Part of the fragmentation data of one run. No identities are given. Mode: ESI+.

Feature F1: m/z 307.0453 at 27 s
#m/e;Height
76.021;100
84.044;66
85.032;9
86.991;32
109.967;10
116.014;15
116.028;10
118.014;10
119.047;13
136.079;20
142.030;12
172.137;10
199.154;11
203.058;9

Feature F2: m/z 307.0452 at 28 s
#m/e;Height
76.021;55
77.022;3
80.049;5
84.044;100
86.990;6
114.038;8
116.017;17
119.046;5
123.044;7
136.075;4
142.030;8
144.018;4
147.045;6
174.984;4

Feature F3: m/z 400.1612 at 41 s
#m/e;Height
90.013;5
90.055;58
94.040;5
110.039;5
129.104;5
132.078;88
137.046;100
138.054;5
166.078;4
189.021;5
193.003;4
208.974;6
244.954;8
250.985;5

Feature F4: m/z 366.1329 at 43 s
#m/e;Height
84.044;20
84.083;4
99.026;9
110.036;8
117.039;5
119.033;5
127.035;4
128.046;4
130.049;6
135.028;5
137.047;100
152.057;35
153.042;9
220.068;8

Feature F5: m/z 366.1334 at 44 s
#m/e;Height
84.042;9
91.022;4
110.036;13
116.013;4
130.051;7
135.030;12
137.046;100
144.013;4
152.058;25
153.042;11
202.056;4
208.976;4
217.063;4
220.066;8

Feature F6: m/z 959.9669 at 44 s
#m/e;Height
84.083;16
97.010;16
129.987;15
136.068;25
137.046;100
138.001;15
159.028;37
225.979;17
307.042;24
342.013;17
348.075;17
481.310;16
957.997;17
959.969;28

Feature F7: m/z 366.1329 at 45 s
#m/e;Height
80.047;6
84.044;20
89.008;5
117.038;7
119.034;5
135.037;8
137.046;100
138.050;5
144.012;5
152.057;34
153.042;13
192.979;5
202.058;5
262.059;5

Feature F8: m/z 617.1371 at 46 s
#m/e;Height
84.082;3
97.029;10
136.062;18
137.046;100
138.050;6
153.038;2
190.972;2
211.009;2
242.072;2
256.068;2
289.019;2
300.005;3
318.011;2
348.075;3

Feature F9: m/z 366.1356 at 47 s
#m/e;Height
84.045;28
89.042;4
97.028;5
99.026;6
116.015;4
117.036;13
135.032;9
137.048;100
138.046;4
152.058;26
153.045;10
190.958;6
192.984;4
291.098;6

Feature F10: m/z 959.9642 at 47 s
#m/e;Height
90.023;17
130.045;14
136.066;28
137.047;100
159.026;15
177.031;16
261.001;13
272.974;17
275.012;14
290.981;13
349.069;15
370.050;28
383.996;12
581.897;14

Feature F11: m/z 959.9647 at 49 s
#m/e;Height
132.077;13
137.048;100
159.030;21
196.991;13
212.915;13
245.941;16
309.012;12
333.163;12
371.044;15
485.137;13
611.261;12
626.052;14
713.972;12
957.994;32

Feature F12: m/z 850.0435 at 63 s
#m/e;Height
154.997;8
175.987;11
182.971;14
245.940;11
246.920;11
285.894;8
299.930;11
431.954;9
543.945;7
563.972;8
675.967;13
693.994;7
808.000;100
809.014;13

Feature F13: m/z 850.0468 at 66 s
#m/e;Height
154.999;8
245.014;10
245.938;23
246.921;12
266.922;11
299.932;9
319.936;9
431.947;14
451.952;8
563.969;8
675.983;21
695.991;8
807.998;100
809.003;14

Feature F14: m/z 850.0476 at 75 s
#m/e;Height
175.992;8
243.940;10
245.938;12
254.973;9
299.930;8
359.953;7
429.959;7
523.948;11
543.961;8
675.982;16
695.988;8
808.001;100
809.004;13
850.046;12

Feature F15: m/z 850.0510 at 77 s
#m/e;Height
175.990;12
245.934;16
246.920;8
247.927;6
299.930;8
319.944;7
337.953;6
359.945;8
563.968;8
635.966;8
655.984;8
675.988;11
808.001;100
809.007;25

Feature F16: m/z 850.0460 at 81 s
#m/e;Height
182.969;6
245.940;16
247.933;6
256.966;5
266.937;6
319.934;5
324.936;5
359.948;5
543.959;8
563.969;8
655.969;8
675.972;5
807.997;100
809.000;19

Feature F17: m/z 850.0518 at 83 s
#m/e;Height
212.918;9
245.938;14
246.925;8
247.930;9
258.958;7
266.929;14
319.933;12
431.957;9
471.963;8
563.969;7
675.991;11
808.002;100
808.993;8
810.000;6

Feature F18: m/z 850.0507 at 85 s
#m/e;Height
175.992;9
230.930;10
245.939;13
246.922;12
299.926;9
319.932;9
431.953;8
451.954;9
543.959;10
563.972;17
675.979;11
808.005;100
808.998;15
850.044;8

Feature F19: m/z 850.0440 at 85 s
#m/e;Height
95.011;13
175.989;14
245.941;13
246.917;11
247.936;14
264.932;9
266.927;9
319.933;10
431.953;10
451.956;10
543.964;12
675.985;13
808.002;100
809.003;12

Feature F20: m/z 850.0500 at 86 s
#m/e;Height
175.988;6
245.938;13
246.921;6
248.915;11
266.929;7
299.927;8
317.938;10
411.943;6
431.937;6
543.968;7
563.964;8
675.978;13
807.996;100
809.005;13

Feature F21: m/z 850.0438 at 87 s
#m/e;Height
155.001;6
175.985;6
234.968;12
245.939;22
246.921;13
264.933;6
266.928;8
339.943;9
451.968;6
655.979;6
675.978;9
676.006;10
808.000;100
808.997;6

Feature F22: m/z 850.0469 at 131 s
#m/e;Height
92.030;10
155.000;11
185.952;10
243.941;12
245.939;24
246.926;18
319.936;9
339.938;9
359.947;16
543.959;13
655.965;9
675.993;12
808.000;100
809.001;17

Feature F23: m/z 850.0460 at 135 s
#m/e;Height
173.994;7
297.944;8
317.941;14
319.929;9
320.919;7
337.964;8
431.949;7
451.952;8
471.969;8
543.963;12
655.977;14
675.974;15
807.998;100
809.001;23

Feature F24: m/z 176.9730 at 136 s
#m/e;Height
91.054;39
97.024;10
105.002;9
106.966;11
108.956;18
119.048;9
120.081;39
124.978;8
125.960;9
130.064;100
135.007;8
153.957;18
158.059;51
159.065;10

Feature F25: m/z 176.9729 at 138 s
#m/e;Height
78.999;9
84.958;10
91.055;74
98.978;13
100.022;13
106.065;14
114.970;9
118.070;10
119.051;19
121.069;15
128.051;11
130.065;100
158.060;50
159.063;21

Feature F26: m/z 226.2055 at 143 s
#m/e;Height
77.040;14
79.053;29
81.032;22
81.069;29
85.064;13
95.014;13
114.093;100
123.119;20
126.066;13
132.057;22
152.110;14
181.949;16
191.111;14
193.167;15

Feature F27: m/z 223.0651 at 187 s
#m/e;Height
87.044;44
88.042;46
90.948;42
91.056;81
105.076;92
109.069;37
115.052;37
132.962;58
135.045;41
149.095;38
164.111;50
169.037;100
207.063;50
223.068;63

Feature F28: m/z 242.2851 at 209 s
#m/e;Height
81.018;13
81.071;16
85.102;8
105.045;14
117.068;8
126.031;11
128.068;9
129.047;11
130.998;6
157.077;6
205.052;9
231.897;5
242.288;100

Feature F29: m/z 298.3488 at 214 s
#m/e;Height
81.072;7
102.091;12
104.107;10
129.074;8
130.076;7
156.179;7
184.077;7
199.933;7
212.237;9
228.942;9
245.013;7
256.025;10
266.997;8
298.351;100

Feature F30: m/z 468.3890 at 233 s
#m/e;Height
89.059;100
91.955;16
115.075;19
133.067;23
133.089;35
147.100;15
154.001;31
157.017;18
170.013;26
181.972;19
203.026;17
210.234;22
225.051;23
274.869;20

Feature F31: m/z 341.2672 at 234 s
#m/e;Height
86.988;11
105.038;12
117.071;17
122.067;16
127.100;13
130.999;11
149.105;14
162.984;15
163.988;22
167.085;11
175.032;15
210.926;12
283.152;25
341.266;100

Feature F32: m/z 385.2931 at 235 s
#m/e;Height
81.072;8
101.110;9
118.968;10
123.081;9
129.067;8
129.138;12
133.065;8
136.997;10
152.968;6
188.148;7
223.067;7
247.871;8
290.896;8
385.294;100

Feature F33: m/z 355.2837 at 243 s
#m/e;Height
78.047;8
83.047;11
131.085;5
140.985;6
151.085;4
160.018;6
173.028;3
173.918;5
184.072;4
242.140;4
257.097;6
272.876;5
339.227;5
355.284;100

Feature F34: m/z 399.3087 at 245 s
#m/e;Height
110.963;9
119.085;13
132.993;6
154.010;9
160.123;10
171.016;9
198.052;8
227.003;7
247.085;10
275.100;7
318.960;6
321.828;8
339.213;8
399.310;100

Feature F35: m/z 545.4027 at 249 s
#m/e;Height
81.068;5
90.061;7
134.146;5
150.058;5
184.076;16
184.118;6
194.000;4
209.025;4
349.190;8
415.286;5
447.300;5
505.327;5
542.443;5
545.404;100

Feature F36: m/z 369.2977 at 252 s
#m/e;Height
81.067;18
123.080;6
129.077;8
173.921;7
178.971;5
193.109;12
214.984;4
219.925;6
225.027;10
252.913;13
279.149;9
323.148;7
344.900;5
369.298;100

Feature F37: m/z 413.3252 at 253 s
#m/e;Height
89.079;70
95.047;72
95.084;49
112.997;55
141.078;72
170.099;60
182.002;60
184.074;60
189.052;74
210.104;60
211.871;68
298.986;62
300.978;68
311.188;100

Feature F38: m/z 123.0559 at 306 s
#m/e;Height
80.049;100
80.939;5
96.044;31
98.946;5
123.054;79

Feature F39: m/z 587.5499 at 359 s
#m/e;Height
115.963;6
119.087;6
136.079;10
194.923;5
200.034;5
283.284;5
366.332;5
416.293;7
514.857;7
526.286;5
530.246;8
584.368;5
584.627;6
587.552;100

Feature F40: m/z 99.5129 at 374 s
#m/e;Height
76.931;15
92.949;6
94.942;6
95.010;7
97.009;100
98.008;19

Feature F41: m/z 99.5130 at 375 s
#m/e;Height
88.005;25
96.002;10
97.010;100
97.071;8
98.006;8

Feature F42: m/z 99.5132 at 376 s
#m/e;Height
83.995;22
88.008;26
92.951;26
93.957;19
97.009;100

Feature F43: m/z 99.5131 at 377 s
#m/e;Height
84.001;19
88.007;31
97.010;100
98.009;17

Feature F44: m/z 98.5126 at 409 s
#m/e;Height
86.009;15
87.005;80
90.949;85
93.011;48
94.013;30
96.011;100

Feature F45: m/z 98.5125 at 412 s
#m/e;Height
86.006;11
87.004;100
90.949;74
94.940;7
95.024;15
95.058;12
96.010;65

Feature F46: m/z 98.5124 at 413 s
#m/e;Height
78.007;18
86.001;11
87.004;63
88.955;11
89.962;5
90.949;19
94.876;4
96.010;100

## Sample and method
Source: Mus musculus
Instrument: maXis
Material: heart tissue
Health: uninfected control
Dataset: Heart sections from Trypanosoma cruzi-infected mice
